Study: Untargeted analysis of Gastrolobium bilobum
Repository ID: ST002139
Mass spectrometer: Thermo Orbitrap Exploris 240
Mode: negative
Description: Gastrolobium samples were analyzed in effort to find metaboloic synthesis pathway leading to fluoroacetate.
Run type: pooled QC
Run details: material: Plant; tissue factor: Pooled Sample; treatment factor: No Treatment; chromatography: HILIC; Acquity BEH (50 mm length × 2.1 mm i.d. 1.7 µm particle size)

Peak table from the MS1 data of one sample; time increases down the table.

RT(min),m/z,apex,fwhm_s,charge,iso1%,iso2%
0.76,286.091,3.1e5,3,1,16,-
0.76,240.036,2.0e5,3,-,-,-
0.76,213.017,1.7e5,2,-,-,-
0.76,160.062,1.7e5,2,-,-,-
0.76,302.065,1.1e5,2,-,-,-
0.76,259.987,9.2e4,2,-,-,-
0.76,91.009,7.4e4,5,-,-,-
0.76,299.077,6.5e4,3,-,-,-
0.76,88.040,6.1e4,2,-,-,-
0.76,291.034,5.8e4,3,-,-,-
0.76,132.900,5.7e4,5,-,-,-
0.76,396.150,5.5e4,2,-,-,-
0.76,404.033,4.1e4,1,-,-,-
0.76,462.162,3.7e4,2,-,-,-
0.76,255.011,3.4e4,3,-,-,-
0.77,177.040,3.5e5,3,-,-,-
0.77,194.046,1.8e5,3,-,-,-
0.77,293.971,8.9e4,4,-,-,-
0.77,310.116,7.1e4,3,-,-,-
0.77,358.116,6.9e4,2,-,-,-
0.77,252.074,6.4e4,2,-,-,-
0.77,159.030,6.1e4,3,-,-,-
0.77,269.949,5.6e4,2,-,-,-
0.77,498.024,5.2e4,2,-,-,-
0.77,163.040,4.8e4,2,-,-,-
0.77,165.019,4.0e4,6,-,-,-
0.77,108.045,3.7e4,2,-,-,-
0.77,298.037,4.4e5,3,1,13,-
0.77,117.019,2.0e5,5,-,-,-
0.77,393.123,9.5e4,4,-,-,-
0.77,198.040,8.3e4,3,-,-,-
0.77,352.088,6.3e4,4,-,-,-
0.77,387.130,5.5e4,2,-,-,-
0.77,151.059,5.1e4,2,-,-,-
0.77,236.953,4.8e4,2,-,-,-
0.78,235.059,1.7e5,3,-,-,-
0.78,279.978,9.1e4,4,-,-,-
0.78,262.976,5.5e4,3,-,-,-
0.78,320.981,5.5e4,2,-,-,-
0.78,234.973,3.8e5,3,-,-,-
0.78,194.906,2.6e5,5,-,-,-
0.78,231.978,2.0e5,3,-,-,-
0.78,223.046,1.9e5,3,-,-,-
0.78,447.093,1.6e5,4,-,-,-
0.78,235.971,1.4e5,3,-,-,-
0.78,131.035,8.3e4,3,-,-,-
0.78,414.102,6.4e4,3,-,-,-
0.78,113.024,5.6e4,5,-,-,-
0.78,334.078,5.1e4,3,-,-,-
0.78,308.100,5.0e4,2,-,-,-
0.79,249.967,3.4e5,3,1,15,-
0.79,180.053,2.6e5,7,-,-,-
0.79,248.971,1.1e5,2,-,-,-
0.79,276.966,6.5e4,3,-,-,-
0.79,126.905,5.0e4,6,-,-,-
0.79,194.989,3.4e4,2,-,-,-
0.79,386.073,3.1e5,4,1,29,-
0.79,135.044,2.7e5,6,-,-,-
0.79,149.046,2.5e5,3,-,-,-
0.79,195.051,1.7e5,3,-,-,-
0.79,349.042,7.5e4,2,-,-,-
0.80,100.012,1.4e5,1,-,-,-
0.80,202.073,4.2e4,3,-,-,-
0.80,281.052,1.1e5,2,-,-,-
0.80,195.906,7.8e4,3,-,-,-
0.80,235.997,6.9e4,2,-,-,-
0.80,365.073,3.4e5,8,-,-,-
0.80,257.987,1.6e5,5,-,-,-
0.80,216.854,8.5e4,3,-,-,-
0.80,57.976,5.6e4,2,-,-,-
0.80,179.038,5.2e4,3,-,-,-
0.81,80.917,2.7e5,2,-,-,-
0.81,433.114,2.1e5,3,-,-,-
0.81,227.060,1.6e5,2,-,-,-
0.81,183.986,1.1e5,2,-,-,-
0.81,56.749,4.8e4,2,-,-,-
0.81,78.919,3.4e5,1,-,-,-
0.81,273.935,1.9e5,2,-,-,-
0.81,176.817,1.3e5,2,-,-,-
0.81,117.929,9.4e4,7,-,-,-
0.81,313.938,8.6e4,2,-,-,-
0.81,355.068,7.0e4,2,-,-,-
0.82,230.968,1.1e5,2,-,-,-
0.82,226.978,9.3e4,1,-,-,-
0.82,353.109,2.2e5,5,-,-,-
0.82,321.046,1.7e5,3,-,-,-
0.82,99.926,9.5e4,3,-,-,-
0.83,337.078,2.1e5,6,-,-,-
0.83,436.995,7.9e4,1,-,-,-
0.83,173.045,3.1e5,7,-,-,-
0.83,324.958,1.3e5,4,-,-,-
0.84,309.046,2.1e5,8,-,-,-
0.84,178.815,1.1e5,3,-,-,-
0.84,178.844,4.8e5,5,-,-,-
0.84,118.993,1.6e5,5,-,-,-
0.84,423.105,1.6e5,4,-,-,-
0.84,426.952,3.2e5,4,-,-,-
0.84,91.007,2.8e5,8,-,-,-
0.84,292.950,1.8e5,7,-,-,-
0.85,273.936,3.0e5,6,-,-,-
0.85,288.958,2.6e5,4,-,-,-
0.85,224.763,1.5e5,3,-,-,-
0.85,305.024,1.3e5,2,-,-,-
0.85,180.842,4.2e5,5,-,-,-
0.85,227.055,2.8e5,3,-,-,-
0.85,238.009,2.6e5,6,-,-,-
0.85,222.765,2.1e5,4,-,-,-
0.86,428.031,4.3e5,1,-,-,-
0.86,331.948,4.1e5,10,-,-,-
0.86,254.001,3.0e5,4,-,-,-
0.86,172.999,2.7e5,2,-,-,-
0.86,215.092,2.3e5,3,-,-,-
0.86,384.982,1.6e5,7,-,-,-
0.86,428.950,2.3e5,5,-,-,-
0.86,670.135,1.4e5,4,-,-,-
0.86,117.929,1.1e5,2,-,-,-
0.87,203.082,4.0e5,7,-,-,-
0.87,351.057,3.1e5,4,-,-,-
0.87,369.007,2.7e5,7,-,-,-
0.87,146.922,1.7e5,9,-,-,-
0.87,295.031,1.2e5,2,-,-,-
0.87,182.970,4.7e5,8,-,-,-
0.87,73.029,4.3e5,7,-,-,-
0.87,415.013,3.0e5,7,-,-,-
0.87,436.996,2.1e5,3,-,-,-
0.87,444.962,2.1e5,5,-,-,-
0.87,348.015,1.9e5,3,-,-,-
0.87,209.989,2.8e5,6,-,-,-
0.87,367.088,1.9e5,6,-,-,-
0.87,253.993,1.9e5,8,-,-,-
0.87,113.991,1.7e5,7,-,-,-
0.87,180.975,1.7e5,2,-,-,-
0.87,242.000,1.6e5,8,-,-,-
0.87,178.815,1.3e5,2,-,-,-
0.88,144.002,4.5e5,6,-,-,-
0.88,230.998,3.2e5,8,-,-,-
0.88,86.033,1.3e5,5,-,-,-
0.88,287.002,4.8e5,13,-,-,-
0.88,425.003,3.3e5,4,-,-,-
0.88,115.004,3.2e5,3,-,-,-
0.88,446.960,2.5e5,4,-,-,-
0.88,250.003,2.5e5,11,-,-,-
0.88,275.041,2.2e5,6,-,-,-
0.88,393.031,2.0e5,2,-,-,-
0.88,364.052,1.8e5,9,-,-,-
0.88,255.937,1.8e5,4,-,-,-
0.88,230.004,1.6e5,1,-,-,-
0.88,373.078,1.5e5,1,-,-,-
0.89,539.053,2.4e5,4,-,-,-
0.89,63.504,1.5e5,8,-,-,-
0.89,356.013,1.5e5,4,-,-,-
0.89,99.926,1.2e5,10,-,-,-
0.89,292.943,2.9e5,3,-,-,-
0.89,190.036,2.6e5,7,-,-,-
0.89,447.959,2.5e5,7,-,-,-
0.89,259.007,4.4e5,8,-,-,-
0.89,288.950,3.7e5,6,-,-,-
0.89,239.030,3.2e5,7,-,-,-
0.89,197.007,2.5e5,7,-,-,-
0.89,401.013,2.2e5,6,-,-,-
0.90,324.958,1.7e5,5,-,-,-
0.90,308.984,4.9e5,4,-,-,-
0.90,256.971,4.8e5,8,-,-,-
0.90,401.057,2.1e5,4,-,-,-
0.90,211.986,1.4e5,2,-,-,-
0.90,224.064,1.3e5,3,-,-,-
0.91,430.987,2.3e5,6,-,-,-
0.91,464.962,2.1e5,4,-,-,-
0.91,227.992,1.3e5,4,-,-,-
0.91,93.008,4.0e5,41,-,-,-
0.91,368.045,2.8e5,6,-,-,-
0.91,56.749,1.2e5,4,-,-,-
0.92,223.046,2.8e5,5,-,-,-
0.92,309.957,8.9e4,2,-,-,-
0.93,353.109,1.7e5,3,-,-,-
0.93,230.968,1.2e5,3,-,-,-
0.93,227.055,1.4e5,4,-,-,-
0.93,336.999,9.4e4,4,-,-,-
0.93,86.033,8.1e4,2,-,-,-
0.93,188.950,1.9e5,5,-,-,-
0.93,183.986,1.2e5,5,-,-,-
0.93,554.996,1.2e5,3,-,-,-
0.94,177.040,2.3e5,5,-,-,-
0.94,321.083,1.6e5,4,-,-,-
0.94,202.073,6.9e4,2,-,-,-
0.94,345.963,3.1e5,5,1,28,-
0.94,88.004,8.5e4,4,-,-,-
0.95,129.976,1.2e5,4,-,-,-
0.95,233.972,1.8e5,4,-,-,-
0.95,128.929,4.7e4,2,-,-,-
0.96,263.041,4.7e5,4,-,-,-
0.96,325.078,2.6e5,4,-,-,-
0.96,340.097,2.3e5,6,-,-,-
0.96,91.000,2.3e5,3,-,-,-
0.96,316.909,4.2e4,3,-,-,-
0.96,201.906,1.2e5,7,-,-,-
0.96,118.924,1.1e5,4,-,-,-
0.96,171.947,1.0e5,2,-,-,-
0.96,253.031,6.5e4,4,-,-,-
0.96,243.968,2.1e5,4,-,-,-
